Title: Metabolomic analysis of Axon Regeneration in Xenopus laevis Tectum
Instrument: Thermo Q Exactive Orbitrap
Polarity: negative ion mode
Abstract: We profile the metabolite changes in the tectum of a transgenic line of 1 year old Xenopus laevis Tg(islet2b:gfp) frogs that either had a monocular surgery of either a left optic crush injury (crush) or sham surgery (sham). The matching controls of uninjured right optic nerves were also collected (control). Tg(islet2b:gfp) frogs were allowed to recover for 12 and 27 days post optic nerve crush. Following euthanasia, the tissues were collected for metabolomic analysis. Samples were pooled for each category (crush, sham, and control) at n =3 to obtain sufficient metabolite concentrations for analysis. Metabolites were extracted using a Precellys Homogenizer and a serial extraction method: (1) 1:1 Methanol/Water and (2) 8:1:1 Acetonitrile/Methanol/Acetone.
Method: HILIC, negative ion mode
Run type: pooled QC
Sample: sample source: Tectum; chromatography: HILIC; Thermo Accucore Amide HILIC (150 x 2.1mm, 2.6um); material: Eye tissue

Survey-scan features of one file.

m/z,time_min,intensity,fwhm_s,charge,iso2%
146.9378,1.88,1.2e4,4,-,-
157.8623,1.88,9.2e3,5,-,-
161.8751,1.88,7.9e3,4,-,-
288.0884,1.88,7.5e3,7,-,-
117.0183,1.88,6.3e3,5,-,-
315.1161,1.88,5.7e3,5,-,-
152.9247,1.88,5.6e3,17,-,-
197.7967,1.88,5.1e3,15,-,-
238.8582,1.88,4.8e3,5,-,-
195.7996,1.88,4.8e3,7,-,-
178.9767,1.90,9.5e4,5,-,-
148.9517,1.90,1.1e4,5,-,-
169.8330,1.90,6.5e3,25,-,-
80.9736,1.95,1.9e5,5,-,-
91.0022,1.95,8.6e4,6,-,-
197.8124,1.95,3.2e4,23,-,-
129.9748,1.95,1.9e4,3,-,-
119.9459,1.95,1.1e4,6,-,-
84.9499,1.95,8.8e3,6,-,-
244.8069,1.95,7.8e3,19,-,-
132.8698,1.95,6.6e3,6,-,-
179.9022,1.95,5.9e3,7,-,-
506.7080,1.95,5.8e3,7,-,-
179.8620,1.95,4.7e3,6,-,-
193.8152,1.97,2.2e5,9,-,-
155.8734,1.97,1.6e5,9,1,34
221.8004,1.97,9.3e4,10,-,-
136.8610,1.97,8.7e4,5,-,-
139.0010,1.97,8.6e4,22,-,-
223.7984,1.97,7.6e4,14,-,-
196.8109,1.97,7.2e4,10,1,-
225.7956,1.97,4.4e4,19,-,-
164.0041,1.97,4.0e4,37,-,-
386.0751,1.97,3.4e4,21,1,-
197.8027,1.97,2.5e4,8,-,-
159.8687,1.97,2.5e4,23,-,-
123.9011,1.97,2.4e4,19,-,-
441.6817,1.97,2.3e4,7,-,-
138.0047,1.97,2.1e4,4,-,-
439.6846,1.97,2.0e4,7,-,-
307.9610,1.97,2.0e4,6,-,-
305.9636,1.97,2.0e4,6,-,-
195.8158,1.97,1.9e4,6,-,-
142.8958,1.97,1.9e4,10,-,-
277.1309,1.97,1.5e4,21,1,-
199.8092,1.97,1.5e4,28,-,-
166.8325,1.97,1.3e4,8,-,-
443.6789,1.97,1.3e4,5,-,-
227.7937,1.97,9.5e3,22,-,-
437.6878,1.97,9.1e3,7,-,-
115.0026,1.97,8.7e3,7,-,-
125.8981,1.97,8.6e3,6,-,-
134.0462,1.97,8.5e3,5,-,-
246.8051,1.97,7.9e3,14,-,-
167.8360,1.97,7.7e3,23,-,-
309.9587,1.97,6.0e3,19,-,-
144.8928,1.97,5.3e3,9,-,-
178.8149,1.98,1.9e5,10,-,-
176.8167,1.98,1.5e5,10,-,-
68.9945,1.98,6.8e4,10,-,-
236.0870,1.98,6.2e4,9,1,-
186.1031,1.98,5.8e4,6,-,-
328.1282,1.98,4.6e4,14,-,-
180.8117,1.98,4.5e4,7,-,-
186.0015,1.98,4.0e4,7,1,-
180.8128,1.98,4.0e4,8,-,-
300.0969,1.98,2.5e4,10,-,-
314.1126,1.98,2.2e4,20,-,-
191.8547,1.98,2.0e4,3,-,-
267.7484,1.98,2.0e4,5,-,-
180.8991,1.98,1.9e4,7,-,-
172.0835,1.98,1.7e4,14,-,-
345.1836,1.98,1.7e4,5,1,-
182.8100,1.98,1.7e4,7,-,-
170.8702,1.98,1.6e4,7,-,-
172.0904,1.98,1.5e4,7,-,-
135.9700,1.98,1.4e4,5,-,-
258.9849,1.98,1.2e4,49,-,-
269.7462,1.98,1.2e4,6,-,-
231.8104,1.98,1.1e4,8,-,-
125.8992,1.98,1.1e4,8,-,-
265.7503,1.98,1.0e4,6,-,-
201.8212,1.98,9.5e3,10,-,-
288.0884,1.98,9.2e3,6,-,-
408.1796,1.98,9.1e3,5,-,-
199.8231,1.98,9.0e3,7,-,-
233.8084,1.98,9.0e3,12,-,-
118.0137,1.98,8.6e3,10,-,-
181.8368,1.98,8.6e3,5,-,-
179.8398,1.98,7.5e3,6,-,-
182.8962,1.98,6.2e3,7,-,-
98.9057,1.98,5.8e3,15,-,-
789.4609,1.98,5.6e3,8,-,-
87.7202,1.98,5.3e3,5,-,-
211.8306,1.98,5.2e3,9,-,-
487.6286,1.98,5.0e3,10,-,-
296.9817,1.98,4.6e3,14,-,-
210.8837,1.98,4.6e3,19,-,-
215.8683,1.98,4.4e3,7,-,-
197.8366,1.98,4.3e3,18,-,-
